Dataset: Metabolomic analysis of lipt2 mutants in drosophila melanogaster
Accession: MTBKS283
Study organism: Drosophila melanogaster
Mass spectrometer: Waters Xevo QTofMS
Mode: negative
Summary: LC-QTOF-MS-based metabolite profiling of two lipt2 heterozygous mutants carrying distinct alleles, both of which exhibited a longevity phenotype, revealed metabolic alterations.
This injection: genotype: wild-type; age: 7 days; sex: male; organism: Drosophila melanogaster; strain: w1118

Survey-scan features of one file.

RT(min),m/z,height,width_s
5.81,241.982,3.0e0,5
5.83,240.969,1.5e1,11
5.83,303.954,1.2e1,4
5.83,299.012,6.1e0,7
5.84,170.835,1.1e1,7
5.84,168.840,1.0e1,6
5.87,206.048,2.0e0,6
5.88,128.017,9.1e0,7
5.89,244.969,8.1e0,4
5.90,103.004,2.0e0,9
5.91,218.008,8.1e0,11
5.91,192.023,5.1e0,4
5.92,158.992,7.1e0,8
5.92,155.070,6.0e0,8
5.94,144.976,3.0e0,6
5.97,128.958,8.9e0,7
5.97,60.404,2.0e0,4
5.99,232.993,7.0e0,6
6.01,101.026,3.0e0,6
6.04,116.974,3.0e0,5
6.05,142.019,1.4e1,6
6.05,242.965,9.9e0,5
6.05,338.991,8.1e0,6
6.06,96.963,5.7e0,5
6.06,87.047,5.1e0,5
6.06,102.958,3.0e0,5
6.09,179.056,2.0e0,4
6.12,60.017,8.1e0,4
6.12,203.988,3.0e0,3
6.17,142.023,1.6e1,7
6.19,201.021,4.1e0,6
6.19,70.947,3.0e0,6
6.20,155.072,7.1e0,10
6.22,60.016,1.3e1,8
6.22,128.958,1.3e1,8
6.23,157.996,7.1e0,6
6.24,218.011,1.3e1,11
6.26,61.017,3.0e0,12
6.26,70.944,3.0e0,3
6.29,128.001,5.1e0,6
6.31,299.009,7.1e0,7
6.31,70.944,3.0e0,8
6.32,588.075,5.1e0,3
6.33,183.048,2.0e0,7
6.38,299.009,7.1e0,7
6.39,129.095,7.6e0,5
6.39,128.005,5.1e0,4
6.40,91.002,6.1e0,8
6.40,87.048,5.4e0,14
6.41,89.024,6.1e0,15
6.45,96.966,8.1e0,6
6.46,142.021,1.5e1,14
6.47,191.019,9.7e0,7
6.52,143.073,1.0e1,9
6.52,299.004,7.1e0,6
6.52,179.055,3.0e0,7
6.54,154.088,1.4e1,6
6.54,128.959,1.2e1,13
6.54,157.996,6.9e0,10
6.58,60.017,6.1e0,4
6.59,121.039,2.0e0,6
6.59,276.993,2.0e0,3
6.60,118.928,4.1e0,4
6.60,72.947,3.0e0,6
6.60,120.037,3.0e0,5
6.64,218.004,1.1e1,5
6.65,240.970,1.2e1,6
6.65,87.048,3.0e0,5
6.66,128.957,1.2e1,7
6.74,299.004,7.1e0,7
6.75,242.965,1.0e1,6
6.78,120.037,3.0e0,6
6.79,218.004,1.2e1,5
6.79,116.925,2.0e0,7
6.82,70.944,6.1e0,7
6.85,299.009,6.5e0,3
6.86,99.046,5.1e0,11
6.89,87.048,4.1e0,4
6.92,143.035,1.0e1,15
6.92,188.965,9.1e0,6
6.92,103.036,3.0e0,13
6.93,121.032,4.9e0,10
6.94,89.022,7.1e0,6
6.96,426.018,1.4e1,5
6.97,96.969,8.1e0,6
6.97,72.944,2.0e0,12
6.99,116.975,3.0e0,5
7.01,218.005,1.2e1,20
7.01,173.082,1.1e1,14
7.03,131.075,8.1e0,7
7.04,60.019,9.3e0,13
7.04,87.043,3.0e0,6
7.07,59.164,3.0e0,5
7.08,129.095,1.4e1,9
7.08,102.959,4.2e0,5
7.09,91.004,6.1e0,5
7.10,70.942,2.0e0,9
7.11,169.054,3.0e0,5
7.14,89.024,7.1e0,5
7.14,191.024,7.1e0,8
7.15,144.968,5.1e0,7
7.16,158.993,7.9e0,6
7.18,201.020,6.8e0,6
7.18,116.972,3.0e0,8
7.20,142.020,1.4e1,19
7.22,72.948,2.0e0,8
7.24,218.010,1.0e1,3
7.25,128.005,1.0e1,7
7.25,87.044,5.1e0,13
7.28,223.018,5.1e0,4
7.29,144.973,5.6e0,4
7.30,118.970,3.0e0,6
7.31,102.957,6.1e0,3
7.32,128.962,9.1e0,6
7.34,91.004,6.4e0,10
7.34,118.928,5.1e0,7
7.34,120.041,3.0e0,6
7.41,175.099,1.5e1,4
7.41,154.085,1.2e1,15
7.43,60.019,7.1e0,15
7.43,70.944,4.1e0,8
7.44,111.082,1.3e1,5
7.48,175.095,1.3e1,6
7.49,87.043,5.1e0,4
7.51,480.595,8.1e0,5
7.51,103.042,3.0e0,6
7.52,116.971,4.1e0,6
7.52,129.091,3.0e0,5
7.53,151.038,2.0e0,8
7.55,204.984,3.0e0,4
7.56,102.957,6.1e0,6
7.58,242.974,7.1e0,7
7.59,218.008,1.2e1,6
7.59,128.009,8.1e0,4
7.59,148.060,3.0e0,4
7.60,116.974,5.1e0,11
7.62,299.009,1.0e1,5
7.63,128.965,7.1e0,6
7.64,91.007,3.4e0,6
7.65,168.838,5.1e0,8
7.66,89.029,5.1e0,4
7.67,142.566,2.0e0,8
7.69,60.017,9.1e0,21
7.69,462.075,7.7e0,3
7.69,103.042,4.1e0,6
7.74,218.009,1.4e1,10
7.74,158.991,8.1e0,12
7.74,201.026,7.9e0,5
7.74,87.045,5.1e0,8
7.78,280.135,6.1e0,4
7.78,120.037,3.0e0,4
7.80,374.984,3.0e0,8
7.81,223.019,7.1e0,4
7.83,178.937,4.1e0,4
7.83,129.090,3.0e0,8
7.84,102.958,6.1e0,3
7.84,116.979,5.1e0,8
7.85,284.985,7.1e0,11
7.86,60.017,7.2e0,7
7.87,182.979,6.1e0,11
7.87,87.044,4.1e0,10
7.88,59.162,2.0e0,5
7.91,121.027,7.1e0,7
7.92,201.026,8.9e0,11
7.92,91.008,5.1e0,7
7.93,141.243,3.0e0,4
7.94,87.044,4.1e0,10
7.95,105.021,9.1e0,3
7.95,89.022,8.1e0,4
7.95,132.945,2.0e0,8
7.97,506.926,2.0e0,8
7.98,128.960,1.0e1,6
7.98,299.000,6.1e0,8
7.99,111.077,1.5e1,10
8.00,280.127,7.1e0,6
8.01,118.922,8.1e0,10
8.01,158.985,6.1e0,3
8.01,157.999,6.1e0,6
8.02,223.019,7.4e0,7
8.02,482.958,6.1e0,12
8.02,91.003,4.1e0,3
8.05,209.007,4.0e0,6
8.06,60.018,8.1e0,8
8.08,87.046,4.5e0,3
8.09,142.024,1.5e1,5
8.09,59.540,2.0e0,5
8.11,116.975,5.1e0,3
8.12,218.008,1.1e1,7
8.12,72.943,3.0e0,12
8.14,102.957,4.1e0,12
8.15,154.083,3.0e0,5
8.16,188.975,1.4e1,7
8.16,158.990,1.0e1,6
8.19,244.159,7.1e0,7
8.19,187.013,3.8e0,8
8.19,194.989,3.0e0,6
8.21,103.041,5.1e0,8
8.21,172.096,4.1e0,7
8.22,595.913,6.1e0,6
8.22,59.173,2.0e0,6
8.25,105.020,5.1e0,17
8.26,111.078,5.5e0,7
8.26,116.970,3.6e0,8
8.27,175.098,3.0e0,3
8.28,158.091,1.3e1,6
8.28,128.960,9.6e0,15
8.28,70.945,4.1e0,5
8.29,60.015,8.1e0,12
8.30,225.077,4.1e0,5
8.32,129.054,6.1e0,8
8.32,547.948,3.0e0,5
8.33,61.019,2.0e0,7
8.34,299.007,7.1e0,5
8.35,284.999,5.1e0,8
8.36,335.053,8.1e0,4
8.40,170.836,6.1e0,7
8.41,244.967,5.4e0,4
8.42,276.850,9.1e0,3
8.44,105.020,6.1e0,6
8.44,72.942,4.1e0,8
8.46,504.946,7.1e0,5
8.47,634.929,5.1e0,5
8.48,155.067,1.1e1,8
8.49,101.024,4.1e0,4
8.49,156.073,3.0e0,6
8.51,543.967,1.3e1,5
8.54,118.921,5.1e0,5
8.56,158.991,1.0e1,6
8.58,121.038,3.0e0,6
8.63,170.082,8.1e0,4
8.64,505.987,1.3e1,4
8.64,155.075,9.1e0,6
8.64,105.018,4.1e0,6
8.64,87.043,3.0e0,6
8.70,70.947,3.0e0,6
8.71,188.971,1.1e1,7
8.72,128.959,9.1e0,11
8.72,143.025,6.1e0,3
8.72,105.014,4.1e0,6
8.72,130.957,2.0e0,6
8.74,128.955,7.8e0,7
8.77,89.024,8.5e0,11
8.77,60.021,8.1e0,6
8.77,87.043,4.1e0,8
8.78,59.773,3.0e0,8
8.78,99.044,2.0e0,6
8.79,182.971,5.1e0,5
8.82,209.005,3.0e0,9
8.86,545.950,1.2e1,4
8.88,143.032,6.1e0,6
8.88,130.942,5.1e0,13
8.88,117.019,4.7e0,6
8.89,115.007,1.0e1,3
8.89,72.942,1.0e1,9
8.89,96.962,7.9e0,5
8.89,114.015,2.0e0,6
8.90,532.943,1.0e1,8
8.90,154.052,5.9e0,4
8.91,525.463,1.0e1,6
8.91,170.078,6.1e0,3
8.91,789.962,3.5e0,4
8.92,60.403,2.0e0,7
8.93,60.018,1.1e1,6
8.93,544.440,4.1e0,6
8.93,781.428,2.0e0,6
8.95,529.967,1.3e1,5
8.95,173.006,6.1e0,4
8.95,627.918,5.1e0,8
8.96,169.045,6.1e0,7
8.96,100.935,5.1e0,8
8.96,117.026,5.1e0,10
8.97,547.964,7.1e0,6
8.97,129.094,3.0e0,5
8.98,280.133,6.2e0,6
9.00,118.916,1.4e1,10
9.00,589.945,1.2e1,4
9.00,172.100,3.0e0,3
9.02,197.809,1.4e1,5
9.02,590.944,8.1e0,5
9.03,170.833,6.1e0,5
9.04,172.835,7.1e0,6
9.04,91.002,5.1e0,6
9.05,576.914,7.1e0,5
9.05,244.967,3.0e0,4
9.06,89.024,7.1e0,12
9.07,142.018,1.2e1,4
9.09,155.070,1.0e1,5
9.10,128.000,3.0e0,8
9.10,284.993,3.0e0,5
9.13,242.969,6.1e0,4
9.16,299.003,7.1e0,7
9.16,289.054,6.1e0,4
9.16,201.030,5.1e0,4
9.17,142.022,1.5e1,4
9.17,201.022,7.1e0,10
9.18,70.948,3.0e0,7
9.19,173.082,6.1e0,3
9.21,114.001,3.0e0,7
9.23,158.988,1.0e1,20
9.23,128.963,9.1e0,5
9.24,60.018,7.1e0,17
9.27,220.996,4.1e0,8
9.28,91.006,5.1e0,12
9.33,156.097,4.1e0,5
9.37,158.993,1.1e1,9
9.39,240.966,5.1e0,2
9.39,105.022,4.1e0,4
9.39,187.014,2.0e0,6
9.40,223.017,6.1e0,5
9.41,73.029,3.0e0,6
9.44,201.020,7.1e0,8
9.45,114.055,3.0e0,5
9.46,89.025,1.2e1,4
9.46,148.060,3.0e0,4
9.47,240.971,8.1e0,12
9.47,199.143,5.1e0,8
9.49,192.965,4.1e0,5
9.49,221.006,4.1e0,8
9.52,209.079,4.1e0,4
9.53,60.015,1.0e1,2
9.53,116.970,8.1e0,4
9.54,200.135,9.1e0,4
9.56,283.092,1.4e1,5
9.56,96.972,6.1e0,6
9.56,143.026,5.1e0,6
9.56,91.003,4.1e0,11
9.56,117.014,2.0e0,5
9.58,244.155,4.1e0,6
9.58,219.004,4.1e0,8
9.59,102.958,7.1e0,11
9.60,157.999,5.1e0,8
9.61,114.050,3.0e0,6
9.62,121.032,5.1e0,8
9.62,111.083,2.0e0,6
9.63,142.024,1.5e1,6
9.65,219.006,5.1e0,8
9.66,116.970,7.1e0,4
9.67,188.976,1.5e1,8
9.68,105.021,5.1e0,15
9.68,172.096,3.0e0,5
9.68,194.996,2.0e0,6
9.69,158.992,1.0e1,10
9.72,284.990,4.1e0,7
9.73,158.992,1.0e1,10
9.73,89.023,7.1e0,13
9.73,87.049,4.1e0,4
9.79,99.046,5.1e0,6
9.80,201.027,7.6e0,7
9.80,96.963,6.1e0,6
9.80,161.079,2.0e0,7
9.83,299.003,8.8e0,7
9.83,125.047,4.1e0,15
9.84,505.995,7.1e0,6
9.86,202.026,2.0e0,6
9.89,157.088,1.0e1,5
9.89,155.075,9.0e0,6
9.89,60.275,4.1e0,4
9.90,226.955,2.0e0,4
9.91,199.144,3.0e0,4
9.93,87.047,5.4e0,8
9.93,242.970,5.1e0,6
9.94,102.954,5.1e0,6
9.95,135.047,5.1e0,11
9.97,240.974,8.1e0,6
9.98,158.991,1.1e1,6
10.00,128.960,1.2e1,7
10.00,188.974,1.2e1,8
10.00,201.023,1.1e1,6
10.03,128.005,6.1e0,8
10.03,103.044,3.0e0,6
10.05,505.988,9.1e0,8
10.07,208.998,3.0e0,5
10.09,244.969,4.1e0,11
10.10,299.007,9.1e0,8
10.10,187.006,3.0e0,5
10.12,188.970,1.3e1,5
10.12,220.997,3.0e0,9
10.14,244.969,4.1e0,11
10.15,313.211,8.1e0,7
10.15,120.038,3.0e0,7
10.16,128.006,5.1e0,6
10.17,155.073,9.1e0,5
10.17,157.996,6.1e0,13
10.17,96.968,5.5e0,4
10.17,159.098,5.1e0,8
10.17,314.983,3.0e0,6
10.18,87.044,4.1e0,11
10.21,125.042,8.8e0,6
10.22,128.957,9.1e0,5
10.22,89.022,8.1e0,9
10.22,102.953,4.1e0,6
10.22,111.077,3.0e0,9
10.22,118.927,3.0e0,3
10.23,188.975,8.8e0,10
10.23,61.016,4.1e0,7
10.23,105.021,4.1e0,5
10.25,218.995,4.1e0,7
10.28,218.003,1.5e1,6
10.28,128.963,1.3e1,7
10.32,318.855,4.1e0,8
